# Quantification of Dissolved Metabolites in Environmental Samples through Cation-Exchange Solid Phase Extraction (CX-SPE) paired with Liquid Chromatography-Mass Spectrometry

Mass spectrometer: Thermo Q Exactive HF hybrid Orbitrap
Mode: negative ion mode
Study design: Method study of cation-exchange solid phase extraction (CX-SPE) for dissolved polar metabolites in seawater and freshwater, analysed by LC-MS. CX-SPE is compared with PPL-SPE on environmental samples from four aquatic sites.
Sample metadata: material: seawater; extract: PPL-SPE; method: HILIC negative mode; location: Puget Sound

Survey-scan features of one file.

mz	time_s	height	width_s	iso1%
401.109	898	4.3e4	6	-
299.078	898	4.2e4	8	-
381.083	898	3.8e4	7	-
271.046	898	3.8e4	14	-
139.039	899	1.7e5	6	-
191.019	899	1.1e5	7	-
456.809	899	9.5e4	6	-
348.903	899	7.3e4	5	-
201.040	899	7.2e4	7	-
315.073	899	7.1e4	7	-
245.067	899	7.0e4	4	-
273.062	899	6.5e4	8	-
371.099	899	6.3e4	7	-
210.972	899	5.9e4	7	-
285.062	899	5.9e4	5	-
61.004	899	5.5e4	8	-
383.099	899	5.3e4	6	-
287.078	899	5.2e4	7	-
397.114	899	5.2e4	6	-
257.067	899	4.9e4	7	-
200.986	899	4.5e4	12	-
313.057	899	4.3e4	7	-
359.099	899	3.9e4	6	-
238.892	900	1.9e5	25	-
358.841	900	9.1e4	7	-
238.109	900	6.0e4	124	-
478.791	900	5.8e4	5	-
380.823	901	9.6e4	4	-
300.866	901	8.1e4	12	-
402.805	901	4.0e4	5	-
260.874	902	1.7e5	9	-
327.073	902	5.5e4	9	-
325.057	902	3.8e4	7	-
125.899	903	6.5e4	87	-
224.906	904	1.9e5	46	-
170.996	904	8.1e4	44	-
93.017	904	3.9e4	24	-
229.072	904	3.7e4	27	-
173.957	908	1.3e5	71	-
264.899	908	1.1e5	78	-
